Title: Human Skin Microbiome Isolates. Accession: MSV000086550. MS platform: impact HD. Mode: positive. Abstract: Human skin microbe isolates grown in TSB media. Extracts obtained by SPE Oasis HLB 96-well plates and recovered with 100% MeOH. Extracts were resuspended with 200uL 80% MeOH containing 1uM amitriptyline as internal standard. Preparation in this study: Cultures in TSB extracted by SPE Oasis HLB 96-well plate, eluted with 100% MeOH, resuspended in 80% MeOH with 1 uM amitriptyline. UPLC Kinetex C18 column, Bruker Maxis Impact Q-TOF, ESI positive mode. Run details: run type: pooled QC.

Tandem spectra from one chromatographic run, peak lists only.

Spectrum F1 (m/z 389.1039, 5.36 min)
strong (>30%): 223.0452 225.0244
medium (5-30%): 149.0185 167.0304 207.0117 226.0257 227.0197 281.0369 299.0488 300.0490

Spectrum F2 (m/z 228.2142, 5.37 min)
strong (>30%): 228.2142
medium (5-30%): 69.0330 74.0226 88.0399 100.0406 102.0582 109.0704 116.0771 125.0400
weak (<5%): 181.0759

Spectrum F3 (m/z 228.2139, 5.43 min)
strong (>30%): 228.2142
medium (5-30%): 74.0216 83.0479 88.0415 102.0587 125.0410 130.9713

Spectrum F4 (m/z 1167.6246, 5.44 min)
strong (>30%): 166.0617 223.0891 370.1673 668.3781 781.4644 967.5656
medium (5-30%): 129.0727 371.1726 611.3499 669.3847

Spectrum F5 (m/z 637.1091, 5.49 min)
strong (>30%): 637.1091
weak (<5%): 130.9756 622.1505

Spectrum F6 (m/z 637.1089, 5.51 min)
strong (>30%): 637.1074
weak (<5%): 283.2459 284.2466 635.2477

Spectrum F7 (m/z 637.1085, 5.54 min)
strong (>30%): 637.1108
weak (<5%): 311.2855 635.2429 635.3190

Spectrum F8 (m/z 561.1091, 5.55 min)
strong (>30%): 561.1090
medium (5-30%): 559.1425
weak (<5%): 299.0502 301.0423 559.2886

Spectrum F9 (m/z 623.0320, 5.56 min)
strong (>30%): 477.9855 540.0037 558.0148 623.0315
medium (5-30%): 331.9431 393.9629 413.9695 415.9654 455.9812 475.9896

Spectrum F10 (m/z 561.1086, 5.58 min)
strong (>30%): 561.1090
medium (5-30%): 559.2834
weak (<5%): 299.0469 301.0459 357.0611 543.1053 559.1359

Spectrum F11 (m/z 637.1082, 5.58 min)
strong (>30%): 637.1081
medium (5-30%): 635.3024
weak (<5%): 184.0502 283.2497 620.0980 635.1545 635.2479

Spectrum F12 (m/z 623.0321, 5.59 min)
strong (>30%): 477.9853 540.0042 558.0153 623.0313
medium (5-30%): 331.9428 393.9632 413.9708 415.9662 455.9820 475.9896

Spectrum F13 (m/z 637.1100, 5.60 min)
strong (>30%): 637.1091
weak (<5%): 283.2489 359.0371 361.0150 589.2900 619.0994 620.1046 621.0997 635.1311 635.3056

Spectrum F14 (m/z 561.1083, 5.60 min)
strong (>30%): 561.1069
weak (<5%): 286.9968 411.0827 545.1023 559.2822

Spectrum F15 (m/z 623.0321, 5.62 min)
strong (>30%): 477.9848 540.0043 558.0143 623.0323
medium (5-30%): 331.9433 393.9632 413.9693 415.9648 455.9830 475.9890

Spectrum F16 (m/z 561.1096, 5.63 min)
strong (>30%): 561.1078
medium (5-30%): 314.2635
weak (<5%): 358.0631 559.5173

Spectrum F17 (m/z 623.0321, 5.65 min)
strong (>30%): 477.9860 540.0038 558.0150 623.0323
medium (5-30%): 331.9425 393.9630 413.9706 415.9658 455.9818 475.9894

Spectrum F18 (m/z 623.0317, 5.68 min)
strong (>30%): 477.9841 540.0042 558.0157 623.0319
medium (5-30%): 331.9421 393.9633 413.9703 415.9659 455.9819 475.9890

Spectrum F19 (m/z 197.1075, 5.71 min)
strong (>30%): 70.0272 98.0264 154.0475
medium (5-30%): 72.0416 100.0412 124.0825 141.1109 153.0427 169.1088 197.1073

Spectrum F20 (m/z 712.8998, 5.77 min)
strong (>30%): 231.0613 302.1054 417.1377
medium (5-30%): 86.0607 129.0735 201.1014 229.1000 258.0927 300.1428 711.1318

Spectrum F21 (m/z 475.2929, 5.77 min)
strong (>30%): 223.0451 225.0248 251.0304 299.0481 307.0970 363.1622
medium (5-30%): 252.0328 281.0360 308.1014 364.1654

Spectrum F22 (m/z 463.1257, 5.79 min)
strong (>30%): 223.0448 225.0244 299.0487 300.0491
medium (5-30%): 207.0121 224.0453 226.0253 281.0367 284.9965 301.0464

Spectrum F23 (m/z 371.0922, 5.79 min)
strong (>30%): 266.9839 268.9644 284.9954 299.0491
medium (5-30%): 73.0087 167.0309 281.0387 283.0152 285.9946 286.9919

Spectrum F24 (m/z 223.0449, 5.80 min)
strong (>30%): 190.9789 207.0120 208.9917
medium (5-30%): 151.0000 169.0114 191.9802 208.0140 209.9930 210.9874 214.9656

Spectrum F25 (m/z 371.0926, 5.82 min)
strong (>30%): 266.9858 268.9631 284.9958 299.0474
medium (5-30%): 73.0084 91.0232 267.9849 285.9979 286.9959 300.0459

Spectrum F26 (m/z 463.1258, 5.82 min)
strong (>30%): 223.0448 225.0243 281.0367 299.0486 300.0495
medium (5-30%): 207.0123 224.0457 226.0248 284.9962 301.0471

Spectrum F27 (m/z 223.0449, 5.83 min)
strong (>30%): 190.9797 207.0120 208.9914
medium (5-30%): 150.9992 169.0106 191.9805 192.9783 208.0111 209.9906
weak (<5%): 214.9625

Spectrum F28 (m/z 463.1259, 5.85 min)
strong (>30%): 223.0450 225.0247 299.0488 300.0492
medium (5-30%): 207.0120 224.0467 226.0239 281.0370 284.9985 301.0471

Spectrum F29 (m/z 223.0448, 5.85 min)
strong (>30%): 190.9794 207.0113 208.9918
medium (5-30%): 169.0099 192.9773 208.0107 209.9871 210.9931

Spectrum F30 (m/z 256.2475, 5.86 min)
strong (>30%): 256.2469
medium (5-30%): 88.0402 102.0586 116.0767
weak (<5%): 74.0215 86.0240 95.0509 128.0770 130.0935 172.1452

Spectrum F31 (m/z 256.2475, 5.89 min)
strong (>30%): 256.2473
medium (5-30%): 88.0404 102.0588 116.0765
weak (<5%): 130.0965 148.9862 158.1277

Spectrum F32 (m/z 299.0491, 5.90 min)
strong (>30%): 225.0237 265.0039 266.9853 281.0359 283.0175 299.0481
medium (5-30%): 248.9698 267.9866 284.0172 285.0149

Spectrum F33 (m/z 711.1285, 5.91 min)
strong (>30%): 711.1292
medium (5-30%): 129.0740 231.0618 286.1266 302.1040 417.1384
weak (<5%): 86.0612 187.1210 201.1017 399.1257

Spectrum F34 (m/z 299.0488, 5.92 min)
strong (>30%): 225.0243 265.0049 266.9846 281.0381 283.0170 299.0484
medium (5-30%): 248.9739 256.2488 267.9840 284.0176

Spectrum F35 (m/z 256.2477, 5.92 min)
strong (>30%): 256.2473
medium (5-30%): 88.0416 102.0586 116.0777
weak (<5%): 74.0221 100.0413 130.0947 148.9882 158.1296 238.2345

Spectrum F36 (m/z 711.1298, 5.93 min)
strong (>30%): 711.1307
medium (5-30%): 86.0608 129.0733 201.1024 231.0621 302.1056 417.1381
weak (<5%): 258.0926 286.1301 399.1225

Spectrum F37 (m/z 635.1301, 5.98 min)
strong (>30%): 635.1288
medium (5-30%): 304.2499 353.2556 354.2597 633.4556
weak (<5%): 223.0400 283.2472 299.0474 301.0529 357.0621

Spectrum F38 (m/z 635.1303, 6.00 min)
strong (>30%): 635.1295
weak (<5%): 225.0338 304.2500 353.2555 354.2598 355.0534 356.0644 357.0597 358.0548 633.4536

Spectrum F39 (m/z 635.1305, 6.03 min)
strong (>30%): 635.1290
medium (5-30%): 633.4526
weak (<5%): 283.2467 300.0483 301.0400 353.2561 355.0575 357.0567 361.0186 633.1557

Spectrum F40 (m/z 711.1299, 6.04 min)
strong (>30%): 711.1284
medium (5-30%): 231.0630 537.4838
weak (<5%): 86.0611 129.0752 201.1029 232.0670 284.1445 286.1240 302.1066

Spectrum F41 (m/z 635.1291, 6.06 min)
strong (>30%): 635.1304
medium (5-30%): 633.4548
weak (<5%): 283.2468 286.9968 355.0558

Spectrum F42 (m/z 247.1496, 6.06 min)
strong (>30%): 124.0575
medium (5-30%): 98.0267 107.0282 120.0502 125.0609 148.0602 154.0470 165.0880 172.0846 189.0896

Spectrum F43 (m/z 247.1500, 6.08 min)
strong (>30%): 120.0508 124.0575
medium (5-30%): 98.0243 107.0285 148.0599 154.0465 165.0901
weak (<5%): 103.0243 155.0493 189.0885

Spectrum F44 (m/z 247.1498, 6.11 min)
strong (>30%): 120.0515 124.0569 148.0604
medium (5-30%): 83.0224 103.0220 107.0283 125.0590 154.0470
weak (<5%): 65.9940 98.0270

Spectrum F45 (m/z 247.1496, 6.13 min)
strong (>30%): 120.0511 124.0573 148.0587
medium (5-30%): 65.9937 107.0284 154.0482 165.0881
weak (<5%): 172.0855

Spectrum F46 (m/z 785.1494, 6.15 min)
strong (>30%): 785.1492
medium (5-30%): 184.0520 194.9826
weak (<5%): 593.5497 615.5247 781.5089

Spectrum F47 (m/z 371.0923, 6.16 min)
strong (>30%): 266.9840 268.9635 284.9952 299.0481
medium (5-30%): 73.0086 281.0352 283.0161 285.9969 286.9935 303.0067

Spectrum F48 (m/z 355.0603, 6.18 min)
strong (>30%): 266.9850 284.9954 285.9960
medium (5-30%): 91.0225 267.9819 268.9669 286.9943 303.0019 353.1465 355.0551

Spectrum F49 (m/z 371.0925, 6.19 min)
strong (>30%): 266.9836 268.9641 284.9955 299.0491
medium (5-30%): 73.0086 281.0375 283.0169 285.9969 286.9948 303.0069

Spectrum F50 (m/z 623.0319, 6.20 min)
strong (>30%): 477.9851 540.0038 558.0149 623.0316
medium (5-30%): 331.9430 393.9632 413.9693 415.9660 455.9815 475.9899

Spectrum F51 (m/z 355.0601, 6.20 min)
strong (>30%): 266.9844 284.9952
medium (5-30%): 73.0086 91.0229 267.9855 268.9651 285.9959 286.9920 303.0047 355.0577

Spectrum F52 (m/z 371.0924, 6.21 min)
strong (>30%): 266.9839 268.9641 284.9956 299.0488
medium (5-30%): 73.0086 167.0309 281.0365 283.0182 285.9966 286.9938

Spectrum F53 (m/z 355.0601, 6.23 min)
strong (>30%): 266.9833 284.9948
medium (5-30%): 73.0079 250.9495 267.9839 268.9625 285.9962 286.9938 303.0092 355.0607

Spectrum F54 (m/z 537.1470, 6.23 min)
strong (>30%): 223.0446 225.0250 284.9957 299.0492 355.0599 356.0608
medium (5-30%): 266.9836 285.9962 300.0493 357.0582

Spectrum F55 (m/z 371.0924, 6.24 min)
strong (>30%): 266.9833 268.9644 284.9953 299.0490
medium (5-30%): 73.0087 91.0225 281.0370 283.0169 285.9956 286.9948

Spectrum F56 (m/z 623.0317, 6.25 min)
strong (>30%): 477.9846 540.0041 558.0145 623.0317
medium (5-30%): 331.9438 393.9621 413.9691 415.9651 455.9816 475.9883

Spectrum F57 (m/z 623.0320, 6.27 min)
strong (>30%): 477.9854 540.0036 558.0150 623.0325
medium (5-30%): 331.9429 393.9627 413.9709 415.9655 455.9820 475.9893

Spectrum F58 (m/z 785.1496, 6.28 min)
strong (>30%): 785.1483
medium (5-30%): 194.9814
weak (<5%): 184.0522 195.9827 225.0332 357.0501 361.0129 418.9958 420.9911 593.5431

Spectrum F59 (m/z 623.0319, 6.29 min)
strong (>30%): 477.9850 540.0039 558.0151 623.0316
medium (5-30%): 331.9434 393.9635 413.9700 415.9662 455.9831 475.9890

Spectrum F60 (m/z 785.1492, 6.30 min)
strong (>30%): 785.1493
medium (5-30%): 184.0513 194.9799
weak (<5%): 356.0598 357.0515 359.0185 593.5500 767.1448 783.1704
